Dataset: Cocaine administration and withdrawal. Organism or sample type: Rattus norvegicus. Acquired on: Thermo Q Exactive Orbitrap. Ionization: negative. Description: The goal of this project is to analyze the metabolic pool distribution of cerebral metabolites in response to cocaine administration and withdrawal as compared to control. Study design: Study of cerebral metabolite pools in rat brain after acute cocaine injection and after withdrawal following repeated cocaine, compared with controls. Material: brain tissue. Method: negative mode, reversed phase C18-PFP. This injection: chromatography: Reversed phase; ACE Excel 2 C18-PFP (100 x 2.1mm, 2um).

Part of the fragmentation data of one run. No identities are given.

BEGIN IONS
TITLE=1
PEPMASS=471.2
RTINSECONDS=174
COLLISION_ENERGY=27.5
454.1 100
453.3 66
436.1 7
398.1 6
410.2 6
END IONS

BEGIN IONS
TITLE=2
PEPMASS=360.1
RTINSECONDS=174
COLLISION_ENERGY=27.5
270.1 100
312.0 52
198.0 21
300.1 5
342.0 4
END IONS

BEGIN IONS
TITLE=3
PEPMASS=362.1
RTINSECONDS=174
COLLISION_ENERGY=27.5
272.1 100
314.1 57
271.0 45
313.1 29
200.1 24
270.0 14
199.1 8
198.0 6
302.0 6
344.1 5
END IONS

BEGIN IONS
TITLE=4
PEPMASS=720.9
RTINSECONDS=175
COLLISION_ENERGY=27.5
360.0 100
270.0 27
312.1 10
END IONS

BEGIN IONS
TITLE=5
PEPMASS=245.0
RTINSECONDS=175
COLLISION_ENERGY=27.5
201.1 100
END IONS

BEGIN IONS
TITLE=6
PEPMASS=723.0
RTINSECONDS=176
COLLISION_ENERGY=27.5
360.0 100
361.1 53
270.0 26
312.0 11
271.0 8
362.2 7
313.1 5
END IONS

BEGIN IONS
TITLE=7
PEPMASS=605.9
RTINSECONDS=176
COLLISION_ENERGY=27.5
360.0 100
270.0 18
198.1 13
312.1 5
END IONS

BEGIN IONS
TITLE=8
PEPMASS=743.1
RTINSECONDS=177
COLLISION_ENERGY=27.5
653.1 100
581.0 60
563.1 15
360.1 9
491.1 8
654.1 7
270.0 7
292.0 5
582.0 5
END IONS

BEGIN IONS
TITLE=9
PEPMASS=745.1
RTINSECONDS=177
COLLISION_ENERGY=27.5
655.1 100
654.0 55
583.1 53
582.1 21
565.1 14
581.2 8
384.2 8
493.2 8
486.1 7
360.0 5
270.0 4
END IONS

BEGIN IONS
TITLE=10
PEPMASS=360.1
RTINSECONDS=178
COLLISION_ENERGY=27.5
270.0 100
312.1 39
198.0 22
342.0 6
324.2 6
300.0 5
END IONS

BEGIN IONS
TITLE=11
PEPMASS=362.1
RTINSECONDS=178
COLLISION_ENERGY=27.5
272.1 100
271.1 49
314.0 42
200.1 23
313.1 23
270.2 19
344.1 8
199.0 8
326.1 8
198.0 6
343.0 6
302.0 5
325.0 5
END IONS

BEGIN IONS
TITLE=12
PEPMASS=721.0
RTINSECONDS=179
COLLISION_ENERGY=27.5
360.2 100
270.0 23
312.1 10
359.6 5
END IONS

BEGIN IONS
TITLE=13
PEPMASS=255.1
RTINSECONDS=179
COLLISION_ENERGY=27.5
240.0 100
212.1 31
241.1 12
255.1 9
END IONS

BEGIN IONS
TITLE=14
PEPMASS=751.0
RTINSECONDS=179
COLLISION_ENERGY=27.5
375.1 100
255.1 38
END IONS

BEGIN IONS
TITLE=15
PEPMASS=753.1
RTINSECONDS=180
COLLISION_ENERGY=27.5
376.1 100
375.2 83
255.0 38
256.2 21
737.8 5
241.2 5
END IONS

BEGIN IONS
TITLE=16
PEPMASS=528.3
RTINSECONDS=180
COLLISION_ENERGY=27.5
366.2 100
334.2 35
367.2 15
390.1 7
335.1 7
END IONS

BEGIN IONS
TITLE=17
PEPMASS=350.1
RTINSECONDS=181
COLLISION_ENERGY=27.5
306.1 100
END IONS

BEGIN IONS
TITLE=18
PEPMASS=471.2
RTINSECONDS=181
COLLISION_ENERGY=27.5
309.1 100
233.2 6
277.1 5
END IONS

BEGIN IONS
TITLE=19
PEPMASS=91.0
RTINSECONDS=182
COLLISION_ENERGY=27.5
90.9 100
71.0 8
58.9 6
88.9 4
END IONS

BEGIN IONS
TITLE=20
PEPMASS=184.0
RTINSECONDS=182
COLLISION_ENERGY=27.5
165.0 100
139.0 85
89.0 37
101.0 22
153.0 13
92.9 13
124.2 12
125.0 11
109.0 11
156.0 11
69.1 9
155.3 8
140.0 7
73.1 7
118.8 7
166.0 5
113.0 5
166.8 5
END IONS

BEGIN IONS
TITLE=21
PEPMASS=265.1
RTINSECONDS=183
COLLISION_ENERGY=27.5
193.9 100
206.0 14
195.1 10
152.0 4
END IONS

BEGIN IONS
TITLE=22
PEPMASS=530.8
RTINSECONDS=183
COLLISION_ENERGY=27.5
265.2 100
END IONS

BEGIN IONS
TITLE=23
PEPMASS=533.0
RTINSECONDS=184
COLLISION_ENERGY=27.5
265.1 100
266.1 29
END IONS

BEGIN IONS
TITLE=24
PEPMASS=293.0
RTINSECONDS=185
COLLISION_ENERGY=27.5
249.0 100
250.2 7
END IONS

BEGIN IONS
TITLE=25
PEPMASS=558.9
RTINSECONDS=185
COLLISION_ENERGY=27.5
293.0 100
249.0 7
549.5 4
END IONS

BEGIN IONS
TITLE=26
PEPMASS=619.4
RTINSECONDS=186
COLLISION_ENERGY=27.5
575.3 100
505.3 55
601.3 43
448.4 41
454.3 35
576.4 34
504.2 27
226.1 25
357.2 22
208.2 20
340.2 20
409.3 19
397.2 17
470.4 16
301.1 14
211.1 13
449.2 12
506.5 12
600.1 11
358.3 11
602.2 11
562.4 8
335.2 8
375.0 7
264.0 7
300.2 7
365.5 6
336.2 6
END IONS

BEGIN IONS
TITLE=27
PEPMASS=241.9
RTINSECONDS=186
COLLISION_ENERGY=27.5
225.1 100
END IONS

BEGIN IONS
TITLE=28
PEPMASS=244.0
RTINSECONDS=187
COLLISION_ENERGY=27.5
226.9 100
225.9 10
END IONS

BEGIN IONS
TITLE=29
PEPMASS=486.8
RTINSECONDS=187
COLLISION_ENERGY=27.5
242.0 100
244.0 58
243.1 9
225.0 4
END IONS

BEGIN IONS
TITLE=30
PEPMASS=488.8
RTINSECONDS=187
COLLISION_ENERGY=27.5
244.0 100
243.0 36
242.0 34
245.0 31
227.1 6
END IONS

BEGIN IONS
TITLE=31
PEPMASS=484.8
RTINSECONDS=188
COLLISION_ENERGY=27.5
242.0 100
225.0 4
END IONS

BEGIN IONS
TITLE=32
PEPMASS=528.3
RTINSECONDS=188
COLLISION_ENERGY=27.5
366.2 100
334.2 28
367.2 14
335.2 4
390.1 4
END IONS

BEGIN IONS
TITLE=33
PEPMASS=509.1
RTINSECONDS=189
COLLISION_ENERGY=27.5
243.9 100
241.9 96
265.1 20
227.0 20
243.0 19
224.9 14
244.9 8
END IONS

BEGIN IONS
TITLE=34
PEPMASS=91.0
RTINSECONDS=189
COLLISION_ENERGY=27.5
90.9 100
71.0 6
59.0 6
89.1 5
END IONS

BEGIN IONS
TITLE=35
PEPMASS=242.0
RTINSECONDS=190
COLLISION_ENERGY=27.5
224.9 100
226.0 9
END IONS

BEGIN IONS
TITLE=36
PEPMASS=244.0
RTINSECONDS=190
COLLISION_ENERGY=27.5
226.8 100
228.0 7
225.3 4
199.1 4
END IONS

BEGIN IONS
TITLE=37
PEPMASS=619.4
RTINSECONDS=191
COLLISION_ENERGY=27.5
575.5 100
576.6 39
226.0 18
504.4 16
409.3 16
600.2 16
601.6 12
208.2 11
211.2 6
574.2 6
597.3 5
505.4 5
END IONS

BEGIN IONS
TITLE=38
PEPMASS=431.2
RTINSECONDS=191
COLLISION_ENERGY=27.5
351.1 100
319.2 66
349.2 40
352.2 21
275.1 13
320.2 12
305.1 11
273.2 7
END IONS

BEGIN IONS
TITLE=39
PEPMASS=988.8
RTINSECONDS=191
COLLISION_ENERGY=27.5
957.8 100
966.7 93
958.5 24
949.1 19
971.0 15
967.7 15
971.7 6
969.6 5
931.0 5
950.0 4
END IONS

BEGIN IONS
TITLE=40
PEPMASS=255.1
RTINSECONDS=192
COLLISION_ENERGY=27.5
236.9 100
211.2 59
255.3 54
236.0 25
240.5 19
212.3 19
237.9 12
209.0 11
209.9 11
193.1 8
153.1 8
197.9 7
195.1 7
224.9 6
226.2 6
199.2 6
156.9 6
232.2 5
155.1 5
213.8 4
93.0 4
179.1 4
END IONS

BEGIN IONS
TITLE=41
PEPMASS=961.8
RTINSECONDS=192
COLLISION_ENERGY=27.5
940.1 100
939.5 95
940.8 81
877.8 42
904.3 36
931.3 34
882.3 23
677.5 19
930.4 19
905.0 18
855.9 14
705.9 11
678.6 9
878.6 8
856.5 8
883.2 6
706.5 6
840.7 6
842.2 6
944.7 5
932.2 4
END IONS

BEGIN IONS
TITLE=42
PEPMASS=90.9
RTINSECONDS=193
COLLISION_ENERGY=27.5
91.0 100
59.0 5
71.0 5
88.8 4
END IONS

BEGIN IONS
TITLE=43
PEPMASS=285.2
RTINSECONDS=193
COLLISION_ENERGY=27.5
131.0 100
210.1 49
197.2 41
241.2 34
267.2 26
240.3 22
222.0 21
211.2 19
112.9 19
194.1 18
242.3 16
223.1 14
132.1 12
224.1 8
268.2 7
198.1 6
266.0 6
227.2 5
195.1 4
END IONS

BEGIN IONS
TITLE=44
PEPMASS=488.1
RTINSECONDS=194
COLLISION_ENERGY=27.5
408.2 100
409.2 26
406.2 14
376.3 8
END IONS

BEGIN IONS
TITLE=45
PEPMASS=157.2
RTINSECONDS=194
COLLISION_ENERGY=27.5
157.1 100
139.0 8
113.1 7
84.8 1
126.9 1
99.1 1
112.4 1
129.1 1
101.0 1
97.9 1
142.0 1
END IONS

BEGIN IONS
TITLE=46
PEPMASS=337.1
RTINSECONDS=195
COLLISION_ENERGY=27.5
293.1 100
294.1 12
END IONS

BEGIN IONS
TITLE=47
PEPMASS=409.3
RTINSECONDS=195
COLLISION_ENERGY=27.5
329.3 100
330.3 18
END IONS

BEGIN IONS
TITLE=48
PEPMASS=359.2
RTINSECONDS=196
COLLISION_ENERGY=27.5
315.0 100
316.0 19
313.1 7
END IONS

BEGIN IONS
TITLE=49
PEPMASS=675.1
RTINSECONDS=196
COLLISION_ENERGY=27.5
337.1 100
293.1 36
338.1 10
277.0 9
END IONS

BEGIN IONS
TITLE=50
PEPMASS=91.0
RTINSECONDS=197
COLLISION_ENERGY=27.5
90.9 100
71.0 7
58.9 6
89.1 3
END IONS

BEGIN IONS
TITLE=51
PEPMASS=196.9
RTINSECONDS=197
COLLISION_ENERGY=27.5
125.0 100
164.9 27
152.6 7
179.0 7
181.0 6
END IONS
